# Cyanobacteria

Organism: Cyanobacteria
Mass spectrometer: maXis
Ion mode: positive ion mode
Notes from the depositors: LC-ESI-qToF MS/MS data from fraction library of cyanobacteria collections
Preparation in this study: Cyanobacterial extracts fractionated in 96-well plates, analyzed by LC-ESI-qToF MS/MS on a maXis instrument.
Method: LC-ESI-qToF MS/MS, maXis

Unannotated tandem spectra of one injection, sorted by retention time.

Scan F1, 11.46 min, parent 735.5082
[137.1350, 40];[201.0738, 48];[430.9165, 49];[467.2670, 63];[481.2708, 79];[495.2943, 170];[509.3057, 60];[664.4360, 43];[733.6118, 48];[735.5035, 1000]

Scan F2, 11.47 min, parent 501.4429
[158.9666, 55];[225.8268, 34];[226.9497, 206];[252.8727, 34];[294.9303, 37];[362.9296, 55];[375.3181, 45];[499.3590, 74];[499.5300, 40];[501.4375, 1000]

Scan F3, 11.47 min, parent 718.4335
[115.0411, 131];[174.9409, 133];[325.2729, 157];[495.2849, 177];[531.5029, 113];[648.4153, 186];[650.4383, 1000];[651.4388, 315];[652.4148, 146];[711.4634, 129]

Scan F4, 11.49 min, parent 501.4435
[226.9513, 155];[227.9520, 56];[294.9378, 28];[343.2927, 30];[362.9269, 52];[373.3206, 24];[441.0567, 28];[498.5710, 28];[499.3195, 43];[501.4385, 1000]

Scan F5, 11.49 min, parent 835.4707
[226.9527, 68];[362.9343, 30];[430.9230, 44];[581.2405, 290];[582.2404, 101];[583.2354, 55];[664.4390, 46];[767.5292, 39];[833.5721, 41];[835.4622, 1000]

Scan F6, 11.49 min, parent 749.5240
[243.0830, 103];[681.4500, 87];[693.3458, 87];[709.3802, 699];[709.6111, 76];[710.3823, 381];[711.3751, 372];[712.3825, 350];[747.5076, 338];[749.5184, 1000]

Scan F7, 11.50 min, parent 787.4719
[226.9491, 76];[242.1251, 56];[561.4456, 110];[650.4362, 206];[651.4377, 133];[664.4405, 64];[721.6148, 73];[783.1826, 250];[784.1879, 1000];[785.1876, 555]

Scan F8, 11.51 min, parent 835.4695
[226.9538, 45];[270.9868, 52];[299.1978, 47];[564.4918, 40];[566.8906, 40];[581.2377, 404];[582.2402, 148];[583.2354, 38];[634.8774, 46];[835.4603, 1000]

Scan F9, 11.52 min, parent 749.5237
[469.2739, 127];[494.5568, 169];[709.3788, 664];[710.3783, 440];[711.3821, 504];[712.3771, 186];[746.8407, 188];[747.5024, 365];[747.8541, 106];[749.5172, 1000]

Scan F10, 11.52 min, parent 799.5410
[519.2870, 74];[521.3113, 99];[522.3109, 87];[662.4376, 206];[663.4405, 105];[664.4531, 134];[731.4191, 115];[735.4986, 117];[797.1639, 136];[799.5317, 1000]

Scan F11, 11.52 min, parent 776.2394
[266.9994, 783];[285.0079, 687];[300.0629, 536];[355.0708, 825];[356.0694, 668];[359.0273, 596];[371.0968, 1000];[373.0949, 771];[445.1095, 578];[503.1028, 603]

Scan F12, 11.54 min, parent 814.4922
[210.9605, 256];[351.2492, 313];[442.2434, 256];[587.4658, 1000];[588.4695, 469];[747.5020, 389];[749.5070, 294];[810.4337, 455];[811.4380, 460];[814.4811, 948]

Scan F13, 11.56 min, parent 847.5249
[311.2595, 32];[329.2023, 48];[330.2102, 39];[495.2913, 396];[496.2949, 151];[779.5239, 1000];[780.5289, 396];[781.5240, 85];[782.5302, 41];[801.5209, 57]

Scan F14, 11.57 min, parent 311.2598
[126.1390, 80];[135.1117, 51];[158.9611, 51];[219.2059, 102];[220.2149, 56];[229.1557, 57];[237.2154, 80];[267.7751, 56];[309.1298, 194];[311.2568, 1000]

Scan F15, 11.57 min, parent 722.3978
[396.2104, 536];[522.2963, 392];[548.2801, 374];[565.2841, 428];[566.2871, 602];[650.4467, 434];[651.4359, 403];[678.4066, 759];[679.4042, 452];[685.4407, 1000]

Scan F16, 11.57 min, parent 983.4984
[329.2009, 383];[330.2114, 194];[495.2948, 169];[496.2968, 276];[525.2924, 107];[779.5249, 1000];[780.5282, 562];[781.5268, 159];[937.4797, 242];[939.5087, 102]

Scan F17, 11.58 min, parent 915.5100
[237.2208, 62];[329.2033, 73];[494.5655, 53];[495.2896, 487];[497.2899, 72];[779.5240, 1000];[780.5303, 532];[781.5336, 140];[869.5179, 65];[913.6699, 60]

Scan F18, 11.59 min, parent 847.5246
[329.2037, 59];[473.3036, 38];[495.2923, 410];[496.2944, 95];[779.5286, 1000];[780.5318, 421];[781.5319, 109];[782.5308, 35];[801.5063, 52];[847.5155, 33]

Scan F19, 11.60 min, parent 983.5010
[257.2538, 115];[329.2034, 290];[495.2953, 277];[525.2939, 146];[779.5285, 1000];[780.5259, 277];[781.5321, 153];[801.5095, 108];[937.4803, 281];[938.4892, 158]

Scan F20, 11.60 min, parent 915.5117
[168.0722, 52];[311.2550, 59];[495.2904, 402];[496.2968, 100];[525.2960, 94];[779.5280, 1000];[780.5286, 482];[781.5377, 198];[911.7797, 50];[913.5881, 102]

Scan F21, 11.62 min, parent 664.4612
[224.0154, 60];[279.2035, 53];[394.1982, 60];[430.9105, 58];[436.2151, 101];[438.2299, 98];[661.4388, 111];[661.7972, 67];[662.4408, 767];[664.4529, 1000]

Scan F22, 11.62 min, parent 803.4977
[259.0768, 89];[467.2612, 195];[467.3615, 87];[509.3061, 108];[510.3082, 113];[665.4504, 91];[735.5016, 1000];[736.5052, 551];[737.5117, 96];[801.4288, 90]

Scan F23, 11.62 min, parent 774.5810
[145.0495, 14];[237.2181, 43];[243.0853, 14];[307.2204, 15];[311.2572, 137];[312.2620, 22];[341.2683, 14];[473.3091, 26];[495.2931, 1000];[496.2959, 68]

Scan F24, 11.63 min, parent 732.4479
[209.1896, 128];[325.2737, 210];[467.2607, 819];[468.2654, 254];[509.3072, 1000];[510.3146, 396];[663.4411, 144];[664.4491, 334];[665.4597, 134];[732.4389, 330]

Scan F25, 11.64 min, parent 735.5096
[325.2773, 12];[467.2602, 48];[468.2649, 11];[509.3082, 68];[510.3104, 24];[664.4587, 13];[665.4565, 10];[732.4451, 21];[733.4437, 9];[735.5016, 1000]

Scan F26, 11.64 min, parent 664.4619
[275.7618, 39];[372.3361, 39];[394.1980, 73];[396.2139, 46];[420.2138, 42];[438.2259, 90];[439.2219, 46];[661.4408, 44];[662.4399, 601];[664.4538, 1000]

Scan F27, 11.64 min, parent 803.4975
[509.3038, 266];[510.3085, 73];[664.4564, 112];[665.4620, 113];[732.4355, 75];[733.4328, 66];[735.4980, 1000];[736.4999, 386];[737.5059, 162];[800.4263, 78]

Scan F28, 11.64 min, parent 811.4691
[273.1724, 591];[351.2477, 614];[555.2192, 937];[556.2131, 591];[581.2468, 480];[583.2397, 457];[587.4648, 811];[718.5318, 465];[809.4431, 843];[809.5380, 1000]

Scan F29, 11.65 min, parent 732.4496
[325.2739, 122];[467.2608, 501];[509.3066, 1000];[510.3105, 389];[662.4324, 214];[663.4401, 154];[664.4572, 559];[665.4590, 270];[730.4203, 250];[732.4452, 395]

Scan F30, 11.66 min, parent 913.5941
[494.5672, 51];[495.2847, 93];[496.2923, 42];[657.3391, 85];[659.3539, 55];[779.5258, 247];[780.5272, 99];[781.5342, 39];[911.5833, 48];[913.5881, 1000]

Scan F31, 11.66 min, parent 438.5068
[141.0288, 21];[277.1354, 20];[285.2959, 20];[301.1709, 22];[321.1943, 20];[371.1561, 25];[372.1061, 20];[418.8059, 27];[436.3373, 22];[438.5021, 1000]

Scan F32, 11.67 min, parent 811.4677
[248.9989, 67];[273.1736, 69];[553.1956, 69];[555.2213, 165];[583.2496, 147];[583.3067, 75];[587.4697, 87];[747.5161, 80];[809.4423, 173];[811.4614, 1000]

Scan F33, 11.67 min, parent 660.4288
[169.9845, 162];[277.1354, 185];[394.1952, 213];[396.2133, 263];[418.1985, 147];[420.2178, 466];[436.2061, 314];[438.2203, 564];[620.4299, 187];[660.4213, 1000]

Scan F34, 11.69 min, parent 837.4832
[226.9486, 118];[430.9075, 72];[566.8867, 66];[581.2346, 347];[582.2427, 155];[583.2479, 121];[584.2584, 57];[835.4586, 415];[835.7032, 60];[837.4771, 1000]

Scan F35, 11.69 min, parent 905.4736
[226.9530, 184];[581.2316, 134];[582.2286, 150];[634.8649, 125];[835.4601, 251];[837.4725, 1000];[838.4760, 233];[839.4855, 182];[903.4482, 168];[905.4630, 409]

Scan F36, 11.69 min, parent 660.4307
[169.9837, 168];[179.0016, 143];[247.9915, 119];[394.2024, 264];[396.2160, 303];[418.1988, 149];[420.2137, 456];[436.2085, 335];[438.2277, 428];[660.4244, 1000]

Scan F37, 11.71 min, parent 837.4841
[158.9603, 40];[226.9539, 106];[329.0217, 44];[430.9123, 57];[566.8867, 42];[581.2385, 118];[583.2464, 86];[634.8688, 38];[835.4645, 358];[837.4780, 1000]

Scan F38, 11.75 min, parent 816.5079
[147.9788, 243];[335.2531, 247];[351.2520, 414];[588.4620, 264];[589.4794, 720];[590.4869, 581];[749.5218, 297];[812.4644, 758];[813.4562, 648];[816.4964, 1000]

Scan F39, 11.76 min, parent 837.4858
[226.9492, 37];[299.1999, 28];[430.9042, 40];[566.8923, 28];[581.2330, 109];[582.2370, 40];[583.2490, 92];[665.4557, 28];[835.4555, 81];[837.4750, 1000]

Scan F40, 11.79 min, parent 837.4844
[270.9868, 38];[299.2004, 50];[329.0206, 45];[430.9182, 47];[581.2348, 140];[582.2463, 34];[583.2401, 120];[584.2526, 99];[835.4576, 52];[837.4752, 1000]

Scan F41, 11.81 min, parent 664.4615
[362.9308, 27];[419.1992, 26];[430.9082, 61];[438.2220, 67];[660.4506, 27];[661.4339, 77];[661.8052, 35];[662.4400, 283];[662.7514, 28];[664.4558, 1000]

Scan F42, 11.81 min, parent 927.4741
[158.9610, 159];[226.9528, 333];[494.5595, 185];[723.5027, 1000];[724.5104, 273];[725.5072, 153];[745.4879, 157];[881.4605, 277];[882.4588, 164];[925.5964, 145]

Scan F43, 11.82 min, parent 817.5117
[311.2527, 94];[495.2899, 204];[589.4888, 109];[590.4829, 93];[749.5197, 1000];[750.5251, 461];[751.5220, 183];[771.5103, 74];[815.4961, 238];[817.5061, 78]

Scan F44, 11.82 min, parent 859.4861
[270.9908, 64];[311.2566, 66];[469.2725, 86];[495.2911, 137];[573.4805, 99];[664.4504, 57];[667.4363, 58];[723.4998, 1000];[724.5074, 389];[725.5139, 95]

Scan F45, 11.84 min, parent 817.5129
[299.0770, 40];[473.3047, 30];[495.2923, 208];[496.2951, 45];[749.5190, 1000];[750.5222, 484];[751.5262, 178];[752.5269, 45];[771.4958, 43];[815.4836, 36]

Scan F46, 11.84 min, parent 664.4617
[169.9821, 60];[227.0915, 50];[373.2862, 45];[394.2054, 50];[396.2138, 98];[438.2180, 60];[661.4260, 71];[661.4564, 90];[662.4397, 203];[664.4589, 1000]

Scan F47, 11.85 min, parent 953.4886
[158.9719, 230];[495.3012, 204];[535.2841, 148];[749.5189, 1000];[750.5250, 407];[751.5159, 237];[771.4885, 262];[907.4743, 335];[910.4763, 244];[951.5599, 226]

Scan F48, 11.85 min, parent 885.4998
[311.2546, 51];[495.2945, 96];[496.2952, 64];[749.0153, 37];[749.5159, 1000];[750.5236, 641];[751.5220, 235];[752.5212, 57];[807.1668, 42];[882.7417, 39]

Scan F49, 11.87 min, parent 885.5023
[109.0958, 32];[237.2233, 34];[313.2711, 38];[473.3025, 46];[495.2914, 128];[496.2931, 42];[749.5148, 1000];[750.5198, 662];[751.5281, 185];[813.4773, 32]

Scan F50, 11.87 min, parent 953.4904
[158.9614, 140];[226.9441, 263];[495.2957, 273];[496.2972, 182];[749.5197, 1000];[750.5196, 617];[751.5169, 283];[771.4938, 257];[907.4684, 395];[908.4714, 196]

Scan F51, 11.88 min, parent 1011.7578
[201.0430, 89];[249.0739, 91];[285.1106, 89];[494.5695, 89];[513.3075, 89];[522.6191, 116];[554.4783, 110];[749.5203, 192];[811.4602, 106];[1011.7463, 1000]

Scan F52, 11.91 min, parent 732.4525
[273.1974, 64];[312.2653, 65];[494.5608, 107];[664.4520, 1000];[665.4596, 459];[666.4584, 209];[729.7102, 91];[730.4310, 88];[730.5659, 66];[732.4428, 829]

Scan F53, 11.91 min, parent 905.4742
[226.9498, 154];[362.9266, 169];[566.8758, 158];[581.2307, 184];[837.4762, 1000];[838.4787, 495];[839.4812, 458];[902.6567, 165];[903.4539, 133];[905.4634, 550]

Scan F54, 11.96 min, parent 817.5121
[495.2886, 201];[496.2899, 89];[589.4807, 123];[590.4796, 144];[591.4855, 77];[749.5144, 1000];[750.5164, 474];[751.5242, 119];[814.4660, 82];[815.4916, 228]

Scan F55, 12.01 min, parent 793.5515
[495.2905, 279];[496.2874, 60];[509.3091, 84];[563.4594, 71];[723.5024, 97];[724.5012, 44];[789.4733, 88];[790.4792, 125];[791.5833, 46];[793.5414, 1000]

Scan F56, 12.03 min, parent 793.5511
[311.2562, 47];[495.2904, 187];[496.2963, 82];[509.3064, 218];[510.3099, 44];[563.4652, 60];[789.4783, 60];[790.4814, 76];[791.4846, 35];[793.5426, 1000]

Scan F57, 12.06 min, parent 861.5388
[226.9492, 156];[509.2981, 149];[510.3184, 95];[660.4305, 98];[793.5440, 1000];[794.5495, 310];[796.5704, 93];[815.5278, 118];[816.5218, 95];[859.7308, 257]

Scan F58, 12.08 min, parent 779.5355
[311.2517, 51];[495.2940, 399];[496.2920, 100];[767.4843, 47];[775.5344, 147];[776.2370, 54];[776.5310, 262];[777.2231, 92];[777.5419, 139];[779.5318, 1000]

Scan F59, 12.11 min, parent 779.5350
[495.2908, 492];[497.3070, 85];[498.3140, 83];[664.4531, 84];[775.5331, 221];[776.5329, 356];[776.7984, 87];[777.2270, 180];[777.5425, 280];[779.5250, 1000]

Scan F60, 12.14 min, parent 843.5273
[495.3015, 128];[519.2930, 185];[775.5328, 1000];[776.5411, 520];[777.5421, 312];[779.5187, 228];[797.5097, 208];[839.4865, 263];[840.4861, 338];[841.4956, 118]

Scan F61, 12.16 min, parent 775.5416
[239.2370, 29];[313.2744, 25];[325.2720, 27];[495.2946, 18];[497.3079, 109];[498.3102, 29];[519.2901, 62];[520.2875, 19];[614.4854, 14];[775.5363, 1000]

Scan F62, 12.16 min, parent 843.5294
[497.3050, 132];[519.2966, 199];[775.5363, 1000];[776.5384, 444];[777.5291, 356];[779.5309, 165];[839.4744, 381];[840.4859, 258];[841.5021, 191];[841.7291, 138]

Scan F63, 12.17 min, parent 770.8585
[226.9503, 515];[313.2784, 254];[325.2729, 254];[326.2721, 293];[362.9285, 268];[430.9140, 232];[497.3119, 1000];[498.9048, 232];[519.2894, 438];[753.5492, 286]

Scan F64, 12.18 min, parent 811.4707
[146.1157, 53];[351.2453, 44];[353.2646, 52];[555.2222, 97];[583.2483, 188];[584.2615, 49];[589.4766, 162];[590.4796, 66];[809.5162, 108];[811.4614, 1000]

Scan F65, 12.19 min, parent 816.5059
[313.2684, 188];[353.2633, 235];[577.2845, 191];[589.4810, 1000];[590.4827, 299];[591.4804, 193];[749.5182, 517];[750.5256, 307];[812.4553, 458];[813.4609, 270]

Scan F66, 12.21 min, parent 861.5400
[329.2044, 52];[509.3068, 382];[510.3087, 114];[793.5425, 1000];[794.5450, 506];[795.5458, 174];[795.6268, 47];[796.5502, 52];[815.5233, 47];[861.5279, 52]

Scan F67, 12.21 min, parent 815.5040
[351.2430, 182];[589.4816, 432];[590.4824, 294];[591.4824, 206];[749.5196, 201];[750.5055, 216];[811.4628, 426];[812.4583, 312];[813.4659, 304];[815.4950, 1000]

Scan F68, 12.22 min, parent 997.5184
[281.0601, 141];[329.1957, 143];[329.2204, 132];[509.3064, 514];[549.2928, 174];[793.5424, 1000];[794.5436, 444];[795.5540, 258];[951.5009, 203];[952.5237, 117]

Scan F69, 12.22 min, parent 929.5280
[452.1895, 65];[494.5650, 120];[495.5736, 77];[509.3033, 312];[510.3112, 141];[723.5060, 61];[724.5034, 63];[793.5430, 1000];[794.5437, 529];[795.5503, 154]

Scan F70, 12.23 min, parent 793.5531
[243.0825, 13];[325.2713, 20];[326.2807, 5];[487.3296, 8];[509.3083, 276];[510.3103, 71];[511.3150, 23];[793.5443, 1000]

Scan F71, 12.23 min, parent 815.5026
[583.2615, 255];[589.4806, 629];[590.4796, 293];[591.4925, 272];[749.5164, 356];[811.4577, 179];[812.4676, 397];[813.4622, 416];[813.7116, 196];[815.4955, 1000]

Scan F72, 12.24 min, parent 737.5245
[430.9147, 65];[484.2915, 78];[485.3011, 57];[494.5679, 83];[495.2890, 336];[495.5752, 73];[496.3018, 98];[509.3094, 102];[735.4894, 153];[737.5165, 1000]

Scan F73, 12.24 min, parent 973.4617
[226.9480, 269];[362.9166, 111];[430.9168, 123];[583.2489, 136];[634.8574, 99];[837.4774, 1000];[838.4794, 494];[839.4805, 135];[840.4924, 139];[973.4510, 489]

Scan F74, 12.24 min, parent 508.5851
[175.9575, 611];[177.1343, 494];[219.1326, 468];[226.9499, 1000];[256.2926, 351];[292.1572, 533];[371.1730, 468];[439.1432, 1000];[441.2896, 507];[506.5607, 520]

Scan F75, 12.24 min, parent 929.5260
[325.2766, 70];[388.8527, 74];[409.2396, 72];[494.5801, 85];[509.3082, 219];[793.5422, 1000];[794.5466, 373];[794.6710, 78];[925.6260, 107];[927.7115, 88]

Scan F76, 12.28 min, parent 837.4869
[270.9851, 22];[329.0270, 19];[430.9086, 33];[566.8919, 16];[581.2350, 136];[582.2389, 34];[583.2513, 141];[584.2502, 33];[634.8696, 16];[837.4775, 1000]

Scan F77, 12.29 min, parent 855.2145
[261.2242, 37];[357.0647, 49];[509.3159, 43];[521.1385, 43];[723.5065, 35];[793.5625, 64];[853.4592, 56];[853.5405, 41];[853.6392, 45];[855.2075, 1000]

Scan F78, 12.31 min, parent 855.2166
[355.0714, 52];[373.1111, 33];[447.1089, 39];[723.5016, 31];[793.5358, 52];[851.4738, 34];[851.5220, 44];[853.4551, 29];[853.5483, 30];[855.2075, 1000]

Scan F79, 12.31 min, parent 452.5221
[155.0785, 70];[214.2549, 85];[226.2463, 78];[393.7317, 69];[411.0342, 70];[450.2075, 89];[450.2962, 69];[452.5204, 1000]

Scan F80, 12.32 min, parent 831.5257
[226.9474, 284];[252.9846, 259];[264.0987, 280];[270.9943, 271];[301.2047, 263];[495.2938, 582];[581.2375, 806];[583.2589, 750];[763.5338, 1000];[764.5295, 918]

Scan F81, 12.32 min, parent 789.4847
[226.9555, 439];[293.2032, 255];[325.2728, 326];[509.3030, 1000];[510.3108, 521];[549.4945, 296];[563.4713, 469];[723.5040, 418];[724.5020, 296];[789.4916, 301]

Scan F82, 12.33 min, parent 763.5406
[311.2668, 26];[325.2785, 42];[353.2729, 19];[488.8724, 23];[495.2970, 76];[509.3058, 130];[510.3063, 38];[737.4678, 25];[761.6998, 19];[763.5327, 1000]

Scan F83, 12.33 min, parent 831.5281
[158.9667, 93];[329.0307, 103];[495.3008, 79];[509.3167, 127];[581.2369, 332];[583.2457, 247];[763.5309, 1000];[764.5347, 509];[765.5403, 242];[827.6904, 103]

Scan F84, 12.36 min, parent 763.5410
[226.9479, 30];[251.2344, 29];[325.2756, 33];[408.2515, 42];[495.2928, 73];[496.3037, 42];[509.3118, 241];[510.3172, 39];[511.3121, 41];[763.5352, 1000]

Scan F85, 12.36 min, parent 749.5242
[495.2938, 211];[496.2932, 111];[497.3062, 109];[709.3799, 372];[710.3881, 208];[711.3789, 233];[711.4668, 103];[746.8533, 173];[747.5044, 131];[749.5189, 1000]

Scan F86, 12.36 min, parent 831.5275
[200.9506, 176];[299.0882, 133];[495.2981, 120];[509.3044, 150];[581.2416, 469];[583.2559, 459];[763.5413, 1000];[764.5421, 452];[765.5499, 133];[766.5317, 133]

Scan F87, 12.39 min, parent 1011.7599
[158.9616, 154];[226.9543, 95];[347.1991, 134];[349.2887, 108];[423.2614, 122];[430.9141, 137];[494.5625, 113];[839.4790, 98];[840.5157, 165];[1011.7465, 1000]

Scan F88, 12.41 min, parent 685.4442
[685.4373, 1000]

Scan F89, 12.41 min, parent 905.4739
[226.9524, 196];[430.9200, 86];[581.2330, 70];[583.2513, 119];[584.2474, 84];[634.8754, 121];[837.4761, 1000];[838.4756, 377];[839.4880, 471];[840.4904, 161]

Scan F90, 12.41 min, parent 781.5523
[118.1206, 416];[122.0975, 1000];[124.0853, 155];[495.2924, 765];[496.3029, 239];[497.3062, 190];[498.3113, 141];[685.4397, 343];[686.4397, 231];[779.5238, 465]

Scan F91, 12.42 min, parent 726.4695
[685.4357, 1000];[686.4376, 397];[687.4412, 112];[688.4409, 20];[703.4449, 10];[726.4594, 13]

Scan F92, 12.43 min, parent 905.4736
[226.9498, 199];[581.2332, 132];[583.2551, 221];[584.2490, 189];[837.4797, 1000];[838.4789, 512];[839.4876, 531];[840.4982, 278];[841.4998, 118];[905.4647, 657]

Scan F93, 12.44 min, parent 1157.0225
[158.9617, 63];[226.9510, 137];[362.9238, 100];[494.5667, 1000];[495.5688, 375];[496.5653, 69];[498.9066, 55];[685.4359, 68];[737.5225, 77];[1157.0181, 230]

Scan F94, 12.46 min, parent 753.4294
[226.9469, 83];[685.4344, 1000];[686.4373, 762];[687.4392, 180];[709.3696, 320];[711.3776, 210];[749.5146, 220];[750.5180, 199];[751.5289, 426];[753.4252, 253]

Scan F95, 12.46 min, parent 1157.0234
[68.0779, 37];[226.9510, 88];[494.5651, 1000];[495.5692, 472];[496.5684, 80];[497.5776, 53];[498.9015, 49];[685.4193, 39];[737.5245, 68];[1157.0076, 194]

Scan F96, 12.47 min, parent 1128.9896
[158.9690, 56];[226.9523, 60];[259.0894, 43];[294.2126, 45];[430.9059, 54];[464.9032, 47];[465.2251, 47];[466.5339, 1000];[467.5381, 440];[468.5349, 120]

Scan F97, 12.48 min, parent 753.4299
[685.4374, 1000];[686.4369, 405];[687.4370, 134];[709.3820, 152];[710.3860, 88];[711.3762, 126];[749.5197, 184];[750.5174, 145];[751.5356, 563];[753.4211, 203]

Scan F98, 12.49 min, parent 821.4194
[161.1111, 148];[591.4983, 327];[592.4937, 184];[685.4339, 1000];[686.4342, 267];[750.5229, 330];[751.5375, 286];[752.5317, 277];[817.5064, 325];[818.5113, 288]

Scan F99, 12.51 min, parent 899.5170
[235.1297, 139];[430.9142, 44];[495.2907, 60];[509.3149, 70];[685.4435, 51];[763.5338, 1000];[764.5396, 319];[765.5394, 103];[766.5469, 51];[837.4818, 100]
